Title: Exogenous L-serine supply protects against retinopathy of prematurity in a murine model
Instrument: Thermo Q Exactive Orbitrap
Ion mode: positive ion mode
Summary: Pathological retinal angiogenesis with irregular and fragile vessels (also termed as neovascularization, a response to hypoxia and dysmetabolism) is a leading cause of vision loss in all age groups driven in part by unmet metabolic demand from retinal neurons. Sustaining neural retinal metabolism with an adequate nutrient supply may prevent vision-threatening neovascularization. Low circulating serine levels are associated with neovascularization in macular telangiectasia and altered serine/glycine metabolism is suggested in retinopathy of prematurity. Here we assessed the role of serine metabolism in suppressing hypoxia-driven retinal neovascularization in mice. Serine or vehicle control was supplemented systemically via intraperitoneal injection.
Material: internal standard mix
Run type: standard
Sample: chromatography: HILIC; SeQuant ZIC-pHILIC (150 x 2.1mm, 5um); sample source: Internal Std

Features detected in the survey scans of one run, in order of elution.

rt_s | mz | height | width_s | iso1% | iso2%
128 | 211.1181 | 2.9e4 | 8 | - | -
128 | 111.0667 | 2.9e4 | 10 | - | -
128 | 157.0716 | 2.8e4 | 8 | - | -
128 | 224.1133 | 2.8e4 | 8 | - | -
128 | 186.0867 | 2.7e4 | 7 | - | -
128 | 210.0978 | 2.7e4 | 8 | - | -
128 | 153.1130 | 2.6e4 | 8 | - | -
128 | 128.0453 | 2.5e4 | 14 | - | -
128 | 100.0872 | 2.5e4 | 7 | - | -
128 | 161.0816 | 2.4e4 | 5 | - | -
128 | 181.0713 | 2.4e4 | 10 | - | -
128 | 177.0765 | 2.3e4 | 8 | - | -
128 | 141.1019 | 2.3e4 | 5 | - | -
128 | 213.0974 | 2.3e4 | 14 | - | -
128 | 147.0760 | 2.2e4 | 8 | - | -
128 | 138.0771 | 2.0e4 | 7 | - | -
128 | 222.0977 | 2.0e4 | 8 | - | -
128 | 236.1133 | 2.0e4 | 10 | - | -
128 | 225.0973 | 1.9e4 | 10 | - | -
128 | 121.0760 | 1.9e4 | 5 | - | -
128 | 199.0819 | 1.9e4 | 9 | - | -
128 | 218.1029 | 1.9e4 | 4 | - | -
128 | 199.1182 | 1.9e4 | 8 | - | -
128 | 120.0556 | 1.9e4 | 10 | - | -
128 | 159.0759 | 1.9e4 | 12 | - | -
128 | 153.0653 | 1.8e4 | 9 | - | -
128 | 205.1076 | 1.8e4 | 7 | - | -
128 | 143.0925 | 1.8e4 | 8 | - | -
128 | 87.0921 | 1.8e4 | 9 | - | -
128 | 129.0769 | 1.7e4 | 7 | - | -
128 | 178.0968 | 1.7e4 | 8 | - | -
128 | 188.0924 | 1.7e4 | 8 | - | -
128 | 189.0015 | 1.5e4 | 9 | - | -
128 | 86.0717 | 1.5e4 | 14 | - | -
128 | 174.0868 | 1.4e4 | 8 | - | -
128 | 168.0875 | 1.4e4 | 8 | - | -
128 | 202.1079 | 1.4e4 | 16 | - | -
128 | 194.0918 | 1.4e4 | 14 | - | -
128 | 180.0762 | 1.4e4 | 9 | - | -
128 | 166.0606 | 1.3e4 | 14 | - | -
128 | 157.0967 | 1.3e4 | 17 | - | -
128 | 93.0451 | 1.3e4 | 83 | - | -
128 | 161.0916 | 1.2e4 | 5 | - | -
128 | 166.0719 | 1.2e4 | 17 | - | -
128 | 96.0811 | 1.1e4 | 115 | - | -
128 | 171.0758 | 1.1e4 | 5 | - | -
128 | 203.0920 | 6.9e3 | 26 | - | -
132 | 144.9505 | 3.7e4 | 10 | - | -
135 | 372.3178 | 2.5e4 | 162 | - | -
135 | 190.1261 | 1.5e4 | 159 | - | -
135 | 230.0529 | 1.4e4 | 154 | - | -
135 | 388.3412 | 1.1e4 | 38 | - | -
135 | 210.8982 | 1.0e4 | 119 | - | -
135 | 680.4789 | 8.9e3 | 9 | - | -
135 | 258.9748 | 8.5e3 | 149 | - | -
135 | 78.3678 | 7.8e3 | 25 | - | -
135 | 420.9515 | 7.8e3 | 20 | - | -
135 | 292.0698 | 7.7e3 | 10 | - | -
135 | 234.9111 | 7.5e3 | 70 | - | -
135 | 311.2570 | 7.1e3 | 17 | - | -
135 | 354.1637 | 6.5e3 | 13 | - | -
135 | 88.4696 | 6.5e3 | 13 | - | -
135 | 339.2883 | 6.3e3 | 5 | - | -
135 | 128.9534 | 6.3e3 | 22 | - | -
135 | 144.1016 | 6.2e3 | 36 | - | -
135 | 69.9019 | 6.1e3 | 26 | - | -
135 | 108.0810 | 6.1e3 | 16 | - | -
136 | 198.9874 | 1.2e4 | 102 | - | -
136 | 323.0006 | 8.7e3 | 37 | - | -
136 | 429.0110 | 6.1e3 | 21 | - | -
137 | 166.0205 | 2.0e4 | 157 | - | -
137 | 225.1954 | 6.2e3 | 18 | - | -
139 | 242.2835 | 7.7e3 | 18 | - | -
140 | 379.2368 | 7.3e3 | 37 | - | -
140 | 209.1530 | 7.2e3 | 13 | - | -
141 | 259.1895 | 6.3e3 | 8 | - | -
142 | 219.0467 | 1.4e4 | 155 | - | -
142 | 123.0804 | 8.0e3 | 52 | - | -
144 | 259.1221 | 1.2e4 | 158 | - | -
144 | 140.0105 | 8.9e3 | 9 | - | -
144 | 193.1217 | 8.7e3 | 158 | - | -
144 | 238.9138 | 8.7e3 | 38 | - | -
144 | 310.1307 | 8.2e3 | 154 | - | -
144 | 292.1201 | 7.2e3 | 158 | - | -
144 | 433.3303 | 6.7e3 | 18 | - | -
144 | 282.0469 | 6.7e3 | 36 | - | -
145 | 174.0869 | 8.6e3 | 31 | - | -
145 | 161.0916 | 6.8e3 | 8 | - | -
146 | 117.0659 | 5.4e4 | 16 | - | -
146 | 155.0923 | 3.1e4 | 6 | - | -
146 | 105.0661 | 1.1e4 | 16 | - | -
146 | 159.0760 | 9.6e3 | 16 | - | -
146 | 129.0769 | 7.7e3 | 16 | - | -
146 | 135.1014 | 7.5e3 | 32 | - | -
146 | 113.0347 | 7.4e3 | 21 | - | -
148 | 144.0765 | 2.4e4 | 15 | - | -
148 | 118.0611 | 1.2e4 | 17 | - | -
148 | 208.1186 | 1.2e4 | 15 | - | -
148 | 146.0920 | 9.2e3 | 23 | - | -
148 | 87.0921 | 8.6e3 | 28 | - | -
148 | 119.0815 | 7.5e3 | 10 | - | -
148 | 184.0711 | 7.4e3 | 12 | - | -
150 | 219.8985 | 1.5e4 | 126 | - | -
152 | 169.1079 | 1.9e4 | 17 | - | -
152 | 171.0871 | 1.5e4 | 20 | - | -
152 | 180.0874 | 1.5e4 | 24 | - | -
152 | 177.0766 | 1.2e4 | 17 | - | -
152 | 207.0870 | 1.1e4 | 11 | - | -
152 | 198.0866 | 8.7e3 | 19 | - | -
152 | 188.0925 | 7.7e3 | 16 | - | -
152 | 158.0556 | 7.6e3 | 10 | - | -
152 | 221.1026 | 7.5e3 | 10 | - | -
152 | 199.0819 | 7.5e3 | 15 | - | -
152 | 198.0979 | 7.5e3 | 12 | - | -
152 | 132.0653 | 7.4e3 | 45 | - | -
152 | 86.0354 | 6.4e3 | 13 | - | -
152 | 171.0760 | 6.3e3 | 13 | - | -
153 | 151.0976 | 4.9e4 | 19 | - | -
153 | 156.0764 | 4.8e4 | 17 | - | -
153 | 141.0768 | 4.6e4 | 15 | - | -
153 | 153.0767 | 4.3e4 | 17 | - | -
153 | 167.0923 | 3.9e4 | 19 | - | -
153 | 179.0922 | 3.8e4 | 20 | - | -
153 | 142.0609 | 3.4e4 | 16 | - | -
153 | 99.0669 | 2.9e4 | 20 | - | -
153 | 124.0505 | 2.2e4 | 19 | - | -
153 | 72.0450 | 2.2e4 | 16 | - | -
153 | 273.0391 | 9.2e3 | 35 | - | -
153 | 100.0589 | 7.0e3 | 11 | - | -
154 | 103.0505 | 3.8e4 | 20 | - | -
154 | 139.0976 | 2.8e4 | 19 | - | -
154 | 131.0814 | 2.6e4 | 19 | - | -
154 | 197.1026 | 1.7e4 | 20 | - | -
154 | 71.0610 | 1.5e4 | 24 | - | -
154 | 185.1027 | 1.2e4 | 17 | - | -
154 | 189.0015 | 1.1e4 | 24 | - | -
154 | 284.3303 | 1.1e4 | 37 | - | -
154 | 113.0823 | 1.1e4 | 27 | - | -
154 | 205.1077 | 1.0e4 | 21 | - | -
154 | 130.0973 | 1.0e4 | 16 | - | -
154 | 141.0849 | 9.5e3 | 17 | - | -
154 | 213.0975 | 8.7e3 | 13 | - | -
154 | 157.0968 | 7.8e3 | 11 | - | -
154 | 78.3677 | 7.8e3 | 20 | - | -
154 | 160.0713 | 7.4e3 | 23 | - | -
154 | 204.0137 | 7.4e3 | 36 | - | -
154 | 113.0459 | 7.0e3 | 25 | - | -
154 | 228.1952 | 6.9e3 | 13 | - | -
154 | 123.0746 | 6.6e3 | 13 | - | -
154 | 157.0604 | 6.4e3 | 12 | - | -
154 | 136.0503 | 6.2e3 | 20 | - | -
156 | 149.0131 | 1.9e4 | 124 | - | -
156 | 151.0113 | 1.0e4 | 37 | - | -
156 | 515.4117 | 8.1e3 | 34 | - | -
157 | 194.1031 | 1.7e4 | 17 | - | -
157 | 181.0714 | 1.3e4 | 25 | - | -
157 | 230.1393 | 1.2e4 | 160 | - | -
157 | 220.1186 | 1.1e4 | 19 | - | -
157 | 292.0739 | 6.7e3 | 36 | - | -
157 | 124.1119 | 6.4e3 | 28 | - | -
157 | 142.0496 | 6.3e3 | 11 | - | -
159 | 74.1085 | 1.2e4 | 53 | - | -
159 | 474.8928 | 8.7e3 | 37 | - | -
160 | 144.9511 | 2.4e4 | 16 | - | -
160 | 146.9485 | 1.0e4 | 15 | - | -
160 | 170.0642 | 9.3e3 | 152 | - | -
160 | 74.0857 | 7.5e3 | 12 | - | -
160 | 118.0319 | 6.2e3 | 28 | - | -
161 | 250.9870 | 5.6e4 | 164 | - | -
161 | 145.0131 | 3.8e4 | 29 | - | -
161 | 221.8967 | 1.3e4 | 134 | - | -
161 | 169.1331 | 6.2e3 | 5 | - | -
164 | 628.1935 | 2.0e4 | 11 | 58 | -
164 | 121.0107 | 6.2e3 | 20 | - | -
165 | 471.1042 | 2.0e4 | 9 | - | -
165 | 473.1017 | 1.5e4 | 7 | - | -
165 | 702.2119 | 1.4e4 | 9 | - | -
165 | 776.2302 | 1.0e4 | 8 | - | -
165 | 76.0398 | 6.5e3 | 8 | - | -
167 | 123.9643 | 4.8e4 | 144 | - | -
167 | 203.1384 | 6.1e3 | 23 | - | -
168 | 146.9475 | 1.9e4 | 11 | - | -
168 | 373.0967 | 1.2e4 | 8 | - | -
169 | 486.9351 | 3.2e4 | 5 | - | -
169 | 145.9788 | 2.8e4 | 163 | - | -
169 | 431.0350 | 2.4e4 | 5 | - | -
169 | 554.1747 | 2.1e4 | 9 | - | -
169 | 445.1188 | 2.0e4 | 11 | - | -
169 | 353.9351 | 2.0e4 | 31 | - | -
169 | 123.0845 | 1.8e4 | 162 | - | -
169 | 226.1795 | 1.5e4 | 7 | - | -
169 | 473.3192 | 1.2e4 | 9 | - | -
169 | 139.1227 | 1.1e4 | 36 | - | -
170 | 446.9040 | 5.0e4 | 7 | - | -
170 | 448.9020 | 4.3e4 | 7 | - | -
170 | 391.0039 | 3.9e4 | 9 | - | -
170 | 182.9213 | 2.9e4 | 7 | - | -
170 | 190.0604 | 2.7e4 | 158 | - | -
170 | 435.2945 | 2.1e4 | 8 | - | -
170 | 190.0707 | 1.8e4 | 10 | - | -
170 | 324.1464 | 1.8e4 | 11 | - | -
170 | 463.1296 | 1.7e4 | 8 | - | -
170 | 217.1064 | 1.4e4 | 14 | - | -
172 | 299.2572 | 6.0e4 | 10 | - | -
172 | 387.9811 | 5.5e4 | 12 | - | -
172 | 329.1712 | 4.3e4 | 7 | - | -
172 | 352.2473 | 2.2e4 | 7 | - | -
172 | 149.0444 | 1.6e4 | 8 | - | -
174 | 224.0625 | 4.9e4 | 12 | - | -
174 | 187.0286 | 4.8e4 | 11 | - | -
174 | 195.1221 | 4.6e4 | 17 | - | -
174 | 420.3310 | 4.2e4 | 34 | - | -
174 | 380.9880 | 4.1e4 | 9 | - | -
174 | 252.9964 | 3.5e4 | 5 | - | -
174 | 297.2414 | 3.5e4 | 15 | - | -
174 | 393.4240 | 3.5e4 | 7 | - | -
174 | 389.1105 | 3.4e4 | 9 | - | -
174 | 200.9331 | 3.4e4 | 10 | - | -
174 | 279.2310 | 3.4e4 | 15 | - | -
174 | 365.8460 | 3.2e4 | 6 | - | -
174 | 376.3889 | 3.0e4 | 7 | - | -
174 | 249.1841 | 2.9e4 | 15 | - | -
174 | 113.1075 | 2.2e4 | 108 | - | -
175 | 310.9755 | 5.9e4 | 12 | - | -
175 | 258.9860 | 5.6e4 | 11 | - | -
175 | 451.1632 | 5.6e4 | 9 | - | -
175 | 605.9336 | 5.3e4 | 11 | - | -
175 | 322.0766 | 5.0e4 | 12 | - | -
175 | 84.7565 | 4.5e4 | 13 | - | -
175 | 220.9503 | 4.4e4 | 8 | - | -
175 | 440.3570 | 4.2e4 | 11 | - | -
175 | 299.0609 | 4.1e4 | 12 | - | -
175 | 279.1581 | 3.9e4 | 17 | - | -
175 | 374.9196 | 3.9e4 | 8 | - | -
175 | 264.9794 | 3.8e4 | 8 | - | -
175 | 95.0733 | 3.7e4 | 6 | - | -
175 | 295.2260 | 3.7e4 | 10 | - | -
175 | 348.9371 | 3.7e4 | 13 | - | -
175 | 189.0267 | 3.0e4 | 6 | - | -
175 | 291.1923 | 3.0e4 | 7 | - | -
175 | 462.2117 | 3.0e4 | 13 | - | -
175 | 167.0335 | 3.0e4 | 9 | - | -
175 | 137.1070 | 3.0e4 | 18 | - | -
175 | 449.1476 | 2.6e4 | 6 | - | -
175 | 157.2788 | 2.3e4 | 14 | - | -
175 | 905.9363 | 2.2e4 | 15 | - | -
175 | 260.9810 | 1.8e4 | 7 | - | -
177 | 134.0597 | 5.9e4 | 8 | - | -
177 | 337.9533 | 5.5e4 | 8 | - | -
177 | 200.2003 | 5.4e4 | 6 | - | -
177 | 409.1740 | 5.3e4 | 10 | - | -
177 | 86.0063 | 5.1e4 | 8 | - | -
177 | 558.4197 | 5.0e4 | 12 | - | -
177 | 186.1847 | 5.0e4 | 12 | - | -
177 | 299.9178 | 4.9e4 | 11 | - | -
177 | 135.1165 | 4.8e4 | 8 | - | -
177 | 285.0175 | 4.7e4 | 10 | - | -
177 | 195.1010 | 4.5e4 | 10 | - | -
177 | 253.2152 | 4.4e4 | 10 | - | -
177 | 88.4692 | 3.9e4 | 13 | - | -
177 | 130.0860 | 3.8e4 | 13 | - | -
177 | 302.9869 | 3.7e4 | 6 | - | -
177 | 198.1846 | 3.7e4 | 15 | - | -
177 | 69.9017 | 3.7e4 | 11 | - | -
177 | 78.3665 | 3.6e4 | 11 | - | -
177 | 146.0630 | 3.6e4 | 11 | - | -
177 | 82.0656 | 3.5e4 | 14 | - | -
177 | 100.6585 | 3.3e4 | 11 | - | -
177 | 115.5518 | 3.2e4 | 14 | - | -
177 | 134.0126 | 2.9e4 | 14 | - | -
177 | 78.3674 | 2.9e4 | 13 | - | -
177 | 629.1178 | 2.8e4 | 11 | - | -
177 | 279.6095 | 2.8e4 | 11 | - | -
177 | 339.9490 | 2.5e4 | 8 | - | -
177 | 187.1755 | 2.4e4 | 11 | - | -
177 | 408.8700 | 2.2e4 | 11 | - | -
178 | 331.1294 | 6.1e4 | 12 | - | -
178 | 295.1895 | 5.2e4 | 9 | - | -
178 | 161.0238 | 5.2e4 | 8 | - | -
178 | 196.9365 | 4.7e4 | 8 | - | -
178 | 307.2467 | 4.7e4 | 10 | - | -
178 | 209.1530 | 4.2e4 | 12 | - | -
178 | 297.1689 | 4.2e4 | 7 | - | -
178 | 78.3680 | 4.2e4 | 8 | - | -
178 | 104.1071 | 4.1e4 | 14 | - | -
178 | 277.1273 | 3.9e4 | 8 | - | -
178 | 194.1533 | 3.6e4 | 343 | - | -
178 | 88.4700 | 3.4e4 | 10 | - | -
178 | 285.2972 | 3.4e4 | 65 | - | -
178 | 155.1425 | 3.2e4 | 9 | - | -
178 | 219.1736 | 3.2e4 | 15 | - | -
178 | 201.0507 | 3.1e4 | 13 | - | -
178 | 69.9024 | 2.9e4 | 6 | - | -
178 | 195.1373 | 2.9e4 | 12 | - | -
178 | 298.2005 | 2.7e4 | 12 | - | -
178 | 475.1392 | 2.5e4 | 12 | - | -
178 | 223.1685 | 2.4e4 | 12 | - | -
178 | 226.4826 | 2.1e4 | 13 | - | -
178 | 257.9543 | 1.9e4 | 16 | - | -
180 | 203.1060 | 5.6e4 | 14 | - | -
180 | 225.1953 | 5.4e4 | 9 | - | -
180 | 326.1951 | 5.2e4 | 8 | - | -
180 | 256.1686 | 5.1e4 | 8 | - | -
180 | 120.0170 | 5.0e4 | 8 | - | -
180 | 193.1581 | 4.9e4 | 11 | - | -
180 | 262.1429 | 4.8e4 | 8 | - | -
180 | 309.1684 | 4.7e4 | 13 | - | -
180 | 211.1685 | 4.6e4 | 12 | - | -
180 | 119.0855 | 4.6e4 | 41 | - | -
180 | 303.0109 | 4.3e4 | 15 | - | -
180 | 175.1476 | 4.3e4 | 8 | - | -
180 | 123.0439 | 4.0e4 | 11 | - | -
180 | 181.1217 | 3.9e4 | 9 | - | -
180 | 273.9767 | 3.7e4 | 8 | - | -
180 | 219.1372 | 3.6e4 | 11 | - | -
180 | 193.1217 | 3.2e4 | 13 | - | -
180 | 134.0139 | 3.2e4 | 8 | - | -
180 | 90.0553 | 3.1e4 | 9 | - | -
180 | 364.2683 | 3.1e4 | 23 | - | -
180 | 121.1011 | 3.1e4 | 18 | - | -
180 | 183.1486 | 2.9e4 | 6 | - | -
180 | 149.1321 | 2.9e4 | 9 | - | -
180 | 546.8981 | 2.9e4 | 8 | - | -
180 | 304.8173 | 2.6e4 | 9 | - | -
180 | 137.1321 | 2.2e4 | 9 | - | -
180 | 391.9596 | 1.9e4 | 68 | - | -
182 | 122.0092 | 5.1e4 | 17 | - | -
182 | 265.1791 | 4.8e4 | 8 | - | -
182 | 297.9223 | 4.7e4 | 12 | - | -
182 | 161.0197 | 4.0e4 | 9 | - | -
182 | 72.0449 | 3.7e4 | 9 | - | -
182 | 333.1661 | 3.5e4 | 8 | - | -
182 | 184.1691 | 3.4e4 | 6 | - | -
182 | 123.1168 | 3.3e4 | 14 | - | -
182 | 123.0804 | 3.2e4 | 27 | - | -
182 | 163.1112 | 3.0e4 | 10 | - | -
182 | 105.0701 | 2.9e4 | 22 | - | -
182 | 425.3094 | 2.7e4 | 7 | - | -
182 | 111.0806 | 2.6e4 | 29 | - | -
182 | 133.1010 | 2.6e4 | 8 | - | -
182 | 93.0702 | 2.2e4 | 13 | - | -
182 | 207.1372 | 1.8e4 | 11 | - | -
183 | 91.0546 | 5.9e4 | 44 | - | -
183 | 272.9428 | 5.4e4 | 7 | - | -
183 | 105.0337 | 3.8e4 | 11 | - | -
183 | 338.9514 | 3.5e4 | 10 | - | -
183 | 214.1794 | 3.0e4 | 9 | - | -
183 | 81.0704 | 2.9e4 | 37 | - | -
183 | 209.1166 | 2.8e4 | 11 | - | -
183 | 255.1217 | 2.8e4 | 5 | - | -
183 | 253.1790 | 2.4e4 | 16 | - | -
183 | 287.9925 | 1.8e4 | 7 | - | -
183 | 170.1534 | 1.7e4 | 18 | - | -
184 | 356.0459 | 5.4e4 | 9 | - | -
184 | 173.0803 | 4.6e4 | 14 | - | -
184 | 190.1256 | 4.5e4 | 13 | - | -
184 | 200.1638 | 4.0e4 | 10 | - | -
184 | 408.1677 | 4.0e4 | 8 | - | -
184 | 173.1644 | 3.8e4 | 10 | - | -
184 | 553.1176 | 3.5e4 | 8 | - | -
184 | 183.0776 | 3.3e4 | 7 | - | -
184 | 208.0962 | 3.2e4 | 8 | - | -
184 | 101.0600 | 3.0e4 | 19 | - | -
184 | 420.0076 | 2.7e4 | 8 | - | -
184 | 253.0454 | 2.4e4 | 9 | - | -
184 | 358.0439 | 2.4e4 | 9 | - | -
184 | 111.0442 | 1.9e4 | 31 | - | -
184 | 194.1169 | 1.9e4 | 9 | - | -
184 | 328.2109 | 1.6e4 | 5 | - | -
184 | 196.1124 | 1.5e4 | 5 | - | -
184 | 306.1184 | 1.3e4 | 6 | - | -
186 | 216.1952 | 3.3e4 | 6 | - | -
186 | 211.0957 | 3.2e4 | 6 | - | -
186 | 200.1063 | 2.9e4 | 6 | - | -
186 | 127.1116 | 2.3e4 | 9 | - | -
186 | 192.1012 | 2.0e4 | 6 | - | -
186 | 220.0818 | 2.0e4 | 6 | - | -
186 | 555.1150 | 2.0e4 | 6 | - | -
186 | 93.0406 | 1.7e4 | 348 | - | -
186 | 410.1659 | 1.6e4 | 8 | - | -
186 | 152.9481 | 1.5e4 | 8 | - | -
187 | 343.0386 | 5.1e4 | 8 | - | -
187 | 153.0905 | 2.5e4 | 22 | - | -
187 | 225.0423 | 2.4e4 | 6 | - | -
187 | 224.0831 | 1.6e4 | 5 | - | -
187 | 374.1798 | 1.5e4 | 5 | - | -
187 | 256.9287 | 1.3e4 | 12 | - | -
187 | 150.0910 | 1.1e4 | 9 | - | -
188 | 224.1848 | 4.5e4 | 8 | - | -
188 | 259.0353 | 4.4e4 | 8 | - | -
188 | 179.0632 | 2.8e4 | 8 | - | -
188 | 265.1426 | 2.0e4 | 6 | - | -
188 | 198.1481 | 1.5e4 | 43 | - | -
188 | 398.0750 | 1.3e4 | 9 | - | -
188 | 159.1163 | 1.3e4 | 8 | - | -
188 | 177.1268 | 1.2e4 | 25 | - | -
190 | 144.9499 | 4.9e4 | 11 | - | -
190 | 225.1589 | 4.2e4 | 8 | - | -
190 | 326.2527 | 3.6e4 | 8 | - | -
190 | 212.0191 | 3.5e4 | 8 | - | -
